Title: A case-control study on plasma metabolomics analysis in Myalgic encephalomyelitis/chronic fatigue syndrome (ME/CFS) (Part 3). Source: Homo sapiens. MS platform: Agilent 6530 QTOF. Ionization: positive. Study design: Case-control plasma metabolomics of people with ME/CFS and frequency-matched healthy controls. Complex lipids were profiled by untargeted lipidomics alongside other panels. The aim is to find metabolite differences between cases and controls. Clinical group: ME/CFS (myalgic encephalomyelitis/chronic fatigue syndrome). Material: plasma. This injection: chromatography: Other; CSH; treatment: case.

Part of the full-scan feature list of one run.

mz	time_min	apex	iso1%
369.351	7.73	7.1e3	40
829.714	7.73	4.7e3	-
300.144	7.74	5.5e3	-
656.587	7.74	4.3e3	46
684.628	7.75	4.4e3	-
254.245	7.75	2.6e3	-
214.091	7.75	2.5e3	-
206.089	7.76	3.5e3	-
670.608	7.76	3.0e3	-
548.931	7.76	2.2e3	-
383.329	7.78	2.3e3	-
426.200	7.79	8.4e3	-
228.105	7.79	4.4e3	-
178.119	7.79	3.4e3	-
256.820	7.79	2.8e3	-
440.216	7.80	6.0e3	-
200.076	7.80	2.6e3	-
368.272	7.80	2.5e3	-
435.320	7.80	6.0e3	-
538.452	7.81	4.9e3	46
151.096	7.81	2.8e3	-
467.246	7.81	2.7e3	-
254.823	7.81	2.4e3	-
450.354	7.84	2.7e3	-
748.044	7.84	2.6e3	-
276.201	7.84	2.5e3	-
390.280	7.84	2.4e3	-
219.203	7.85	2.4e3	-
214.093	7.85	2.4e3	-
269.248	7.85	2.8e3	-
166.100	7.85	2.6e3	-
650.641	7.87	4.4e3	-
239.149	7.87	3.1e3	-
752.565	7.87	2.7e3	-
560.948	7.87	2.4e3	-
464.375	7.88	3.9e3	-
350.249	7.88	2.7e3	-
200.071	7.88	2.6e3	-
302.143	7.88	2.5e3	-
352.252	7.88	2.4e3	-
300.145	7.90	6.3e3	-
300.287	7.90	5.0e3	-
252.229	7.90	3.5e3	-
258.098	7.90	2.9e3	-
199.175	7.90	3.1e3	-
206.094	7.90	2.5e3	-
146.156	7.91	5.1e3	-
536.437	7.92	6.1e3	-
188.054	7.92	5.3e3	-
624.627	7.92	5.3e3	-
352.108	7.93	3.9e3	-
138.906	7.93	3.6e3	-
537.440	7.93	3.5e3	-
352.246	7.94	3.3e3	-
302.146	7.95	3.7e3	-
275.273	7.95	3.4e3	-
551.931	7.95	3.2e3	-
206.090	7.95	3.1e3	-
934.269	7.95	3.0e3	79
269.251	7.95	2.9e3	-
480.398	7.95	2.4e3	-
214.090	7.95	3.3e3	-
151.098	7.96	2.5e3	-
199.173	7.96	2.5e3	-
748.037	7.96	2.3e3	-
413.265	7.97	4.1e3	-
933.271	7.97	2.6e3	-
136.065	7.98	3.2e3	-
668.651	7.98	2.5e3	-
323.197	7.99	2.4e3	-
300.151	7.99	5.8e3	-
566.944	7.99	3.6e3	-
381.289	7.99	3.0e3	-
166.098	7.99	2.4e3	-
638.637	7.99	2.3e3	-
618.618	8.01	5.0e3	40
195.119	8.01	3.8e3	-
680.668	8.01	3.0e3	59
242.123	8.01	2.9e3	-
723.733	8.02	4.0e3	46
606.975	8.03	2.6e3	-
1369.379	8.03	2.5e3	119
198.862	8.03	2.2e3	-
250.987	8.04	3.4e3	-
255.236	8.04	7.1e3	-
166.103	8.04	2.5e3	-
390.282	8.06	2.4e3	-
167.153	8.07	2.3e3	-
199.176	8.08	3.4e3	-
664.459	8.08	2.8e3	-
258.099	8.09	2.8e3	-
153.137	8.09	4.2e3	-
199.172	8.09	3.9e3	-
275.278	8.09	3.1e3	-
467.243	8.09	2.2e3	-
300.147	8.10	5.8e3	-
532.899	8.10	3.8e3	54
300.287	8.11	4.2e3	-
242.119	8.12	3.4e3	-
275.274	8.12	3.3e3	-
140.903	8.12	2.6e3	-
436.328	8.12	2.6e3	-
238.210	8.13	3.2e3	-
411.181	8.13	2.9e3	-
778.635	8.13	2.5e3	-
269.247	8.13	2.3e3	-
206.090	8.14	4.3e3	-
136.065	8.14	3.0e3	-
350.249	8.14	2.3e3	-
924.006	8.14	3.0e3	-
200.077	8.15	2.4e3	-
607.564	8.16	3.6e3	55
254.238	8.16	2.6e3	-
508.865	8.16	2.4e3	-
275.277	8.17	2.8e3	-
643.603	8.17	2.6e3	-
726.691	8.18	4.1e3	-
712.678	8.18	3.4e3	-
383.328	8.18	2.3e3	-
188.056	8.19	6.4e3	-
642.603	8.20	4.5e3	-
198.861	8.20	2.9e3	-
638.643	8.20	2.7e3	-
766.573	8.20	2.5e3	-
663.454	8.21	3.9e3	-
214.086	8.21	3.0e3	-
411.189	8.21	2.3e3	-
136.072	8.23	2.6e3	-
532.898	8.24	3.6e3	-
199.174	8.24	3.4e3	-
545.932	8.24	2.7e3	-
281.162	8.24	2.4e3	-
194.115	8.24	6.1e3	-
214.093	8.24	2.5e3	-
480.396	8.25	3.2e3	-
520.885	8.25	2.9e3	-
450.358	8.25	2.5e3	-
381.288	8.25	2.3e3	-
206.089	8.26	3.5e3	-
258.101	8.26	2.8e3	-
178.124	8.27	2.6e3	-
258.818	8.27	2.3e3	-
369.350	8.29	5.8e3	40
195.122	8.29	4.8e3	-
303.306	8.29	4.0e3	-
238.213	8.29	3.7e3	-
367.269	8.29	7.4e3	-
672.626	8.29	4.4e3	-
165.112	8.29	3.4e3	-
381.284	8.30	3.1e3	-
166.098	8.30	2.6e3	-
150.026	8.30	2.4e3	-
242.225	8.31	5.1e3	-
924.017	8.31	3.0e3	-
256.820	8.32	3.5e3	-
136.065	8.32	3.5e3	-
748.041	8.33	2.7e3	-
737.747	8.34	9.8e3	48
694.681	8.34	7.3e3	52
751.762	8.34	6.9e3	67
413.267	8.34	3.8e3	-
673.624	8.34	2.9e3	-
752.566	8.34	2.9e3	-
159.028	8.34	2.4e3	-
685.616	8.34	2.3e3	-
250.987	8.35	3.6e3	-
258.098	8.35	2.9e3	-
167.154	8.35	2.8e3	-
533.900	8.35	2.8e3	-
302.147	8.36	3.6e3	-
539.445	8.36	3.3e3	-
684.617	8.36	2.7e3	-
238.209	8.37	3.4e3	-
390.282	8.37	2.7e3	-
535.428	8.39	9.1e3	-
254.242	8.39	3.6e3	-
256.819	8.39	3.5e3	-
122.063	8.39	1.0e4	-
236.168	8.39	5.1e3	-
566.945	8.39	4.2e3	-
199.174	8.39	3.2e3	-
200.077	8.39	2.6e3	-
205.189	8.40	2.8e3	-
980.275	8.43	9.6e3	-
1442.403	8.43	2.3e3	79
256.823	8.44	3.4e3	-
138.906	8.45	4.6e3	-
606.971	8.45	2.7e3	-
153.135	8.45	2.6e3	-
269.246	8.46	2.5e3	-
350.297	8.47	2.8e3	-
254.244	8.47	2.6e3	-
258.098	8.48	2.6e3	-
411.176	8.48	2.3e3	-
542.483	8.49	7.3e3	44
695.144	8.49	5.6e3	-
138.126	8.49	4.2e3	-
736.636	8.49	4.0e3	50
752.558	8.49	2.4e3	-
778.633	8.49	2.4e3	-
269.252	8.49	2.3e3	-
551.927	8.50	3.6e3	-
592.952	8.50	2.6e3	-
508.867	8.50	2.5e3	-
198.863	8.50	2.5e3	-
300.288	8.51	4.4e3	-
550.627	8.52	3.3e3	-
165.113	8.52	2.5e3	-
664.656	8.53	6.1e3	48
652.658	8.53	5.7e3	-
275.274	8.54	3.5e3	-
302.143	8.54	3.3e3	-
300.145	8.55	6.6e3	-
140.902	8.55	3.0e3	-
762.649	8.55	2.2e3	-
153.135	8.56	3.8e3	-
252.226	8.56	3.1e3	-
200.076	8.56	3.0e3	-
242.122	8.58	4.0e3	-
206.092	8.58	3.6e3	-
352.247	8.58	3.4e3	-
205.187	8.58	3.0e3	-
748.039	8.58	2.8e3	-
606.971	8.58	2.4e3	-
178.121	8.59	2.4e3	-
239.148	8.60	3.2e3	-
323.195	8.60	2.3e3	-
236.166	8.62	5.8e3	-
134.099	8.62	2.5e3	-
138.127	8.63	4.2e3	-
228.107	8.63	3.4e3	-
551.931	8.63	3.1e3	-
283.262	8.63	3.0e3	-
480.392	8.63	3.0e3	-
548.927	8.63	2.7e3	-
165.113	8.63	2.7e3	-
254.822	8.64	2.7e3	-
368.269	8.64	2.4e3	-
390.286	8.65	2.4e3	-
199.174	8.66	3.9e3	-
258.099	8.67	3.1e3	-
269.249	8.67	3.1e3	-
381.284	8.67	2.9e3	-
778.645	8.68	2.4e3	-
230.139	8.71	4.1e3	-
924.015	8.71	3.5e3	-
480.396	8.71	2.9e3	-
436.327	8.72	2.2e3	-
450.356	8.73	2.5e3	-
300.148	8.73	6.1e3	-
242.224	8.73	5.6e3	-
559.948	8.73	3.8e3	-
254.241	8.73	3.0e3	-
752.577	8.73	2.9e3	-
200.077	8.73	2.7e3	-
815.691	8.74	2.8e3	-
302.142	8.74	2.8e3	-
276.193	8.76	2.3e3	-
814.689	8.77	4.6e3	-
250.987	8.78	3.6e3	-
1519.413	8.78	2.3e3	-
254.821	8.79	2.9e3	-
134.097	8.80	2.3e3	-
135.082	8.81	4.2e3	-
752.563	8.81	3.1e3	-
352.105	8.81	2.9e3	-
178.120	8.81	2.8e3	-
779.639	8.81	2.3e3	-
138.123	8.82	3.9e3	-
195.122	8.83	4.7e3	-
206.089	8.83	3.2e3	-
606.974	8.83	2.6e3	48
390.281	8.83	2.3e3	-
368.272	8.85	2.9e3	-
167.153	8.85	2.5e3	-
159.029	8.86	2.5e3	-
840.707	8.87	2.7e3	-
1056.295	8.88	1.0e4	55
205.188	8.88	3.4e3	-
1054.295	8.89	8.9e3	98
136.064	8.89	3.3e3	-
779.651	8.89	2.5e3	-
238.209	8.90	3.6e3	-
230.142	8.91	3.7e3	-
283.262	8.91	2.5e3	-
300.152	8.92	4.7e3	-
712.649	8.92	3.1e3	-
778.631	8.92	2.3e3	-
254.240	8.92	3.0e3	-
219.206	8.92	2.3e3	-
187.059	8.93	8.3e3	-
338.092	8.93	6.5e3	-
352.246	8.93	4.3e3	-
350.304	8.93	2.3e3	-
866.720	8.94	4.3e3	-
250.989	8.94	3.0e3	-
713.646	8.94	2.6e3	-
150.027	8.94	2.4e3	-
411.181	8.94	2.4e3	-
199.174	8.95	4.0e3	-
454.229	8.95	2.7e3	-
165.112	8.95	2.6e3	-
267.254	8.96	7.2e3	-
258.100	8.96	3.6e3	-
548.926	8.96	2.9e3	-
808.734	8.96	2.2e3	71
841.712	8.96	2.2e3	56
764.582	8.97	6.8e3	-
464.375	8.97	4.1e3	-
413.265	8.97	3.8e3	-
214.088	8.97	2.7e3	-
738.655	8.97	5.1e3	67
200.077	8.97	2.9e3	-
924.006	8.97	2.5e3	-
916.741	8.97	2.4e3	-
426.200	8.99	6.6e3	-
230.139	8.99	3.1e3	-
413.263	9.00	4.4e3	-
464.378	9.00	3.0e3	45
252.227	9.01	3.9e3	-
254.244	9.01	3.5e3	-
236.167	9.02	6.0e3	-
765.671	9.02	5.4e3	-
151.096	9.02	3.1e3	-
198.862	9.02	2.7e3	-
250.987	9.02	3.4e3	-
480.396	9.02	2.9e3	-
752.560	9.02	2.5e3	-
134.100	9.02	2.5e3	-
194.118	9.03	5.3e3	-
533.906	9.04	2.7e3	-
281.164	9.04	2.5e3	-
764.668	9.05	7.9e3	-
834.749	9.05	3.0e3	67
791.693	9.06	5.5e3	47
188.055	9.07	5.8e3	-
206.090	9.07	4.4e3	-
303.307	9.07	4.3e3	-
551.928	9.07	3.8e3	-
942.750	9.07	3.6e3	66
848.768	9.07	2.7e3	-
592.954	9.07	2.6e3	-
436.333	9.07	2.4e3	-
255.236	9.07	8.1e3	-
228.106	9.07	4.0e3	-
790.691	9.08	8.0e3	-
440.216	9.08	6.5e3	-
1591.443	9.08	2.5e3	94
214.090	9.08	2.3e3	-
860.768	9.09	2.9e3	55
258.100	9.09	2.4e3	-
454.228	9.09	2.4e3	-
874.786	9.09	2.3e3	-
138.122	9.10	3.1e3	-
136.068	9.10	2.8e3	-
239.147	9.10	2.6e3	-
272.261	9.11	2.6e3	-
390.282	9.11	2.3e3	-
153.137	9.12	5.3e3	-
178.122	9.12	2.6e3	-
250.987	9.12	2.8e3	-
281.161	9.12	2.5e3	-
866.724	9.13	4.1e3	75
300.284	9.13	3.4e3	-
924.016	9.13	3.4e3	-
390.287	9.13	2.8e3	-
256.819	9.14	3.6e3	-
196.864	9.14	3.2e3	-
275.279	9.14	2.9e3	-
266.237	9.15	2.4e3	-
886.781	9.16	6.1e3	67
900.801	9.16	6.1e3	71
778.632	9.16	3.1e3	66
858.746	9.16	2.3e3	-
821.666	9.17	3.4e3	-
265.146	9.17	2.4e3	-
886.787	9.17	7.2e3	57
258.098	9.17	3.1e3	-
785.686	9.17	2.5e3	-
300.288	9.18	4.3e3	-
715.605	9.18	4.3e3	-
464.381	9.18	2.6e3	-
663.458	9.19	3.1e3	-
283.263	9.19	2.7e3	-
821.679	9.19	2.7e3	-
242.224	9.20	6.2e3	-
300.147	9.20	5.6e3	-
798.694	9.20	4.5e3	-
302.145	9.20	3.3e3	-
840.703	9.20	2.5e3	60
281.162	9.20	2.4e3	-
714.601	9.21	9.7e3	-
369.350	9.21	5.6e3	-
200.075	9.21	2.6e3	-
198.180	9.21	2.4e3	-
962.813	9.21	2.3e3	-
135.086	9.22	4.7e3	-
784.678	9.22	4.5e3	60
413.266	9.22	3.9e3	-
269.250	9.22	3.3e3	-
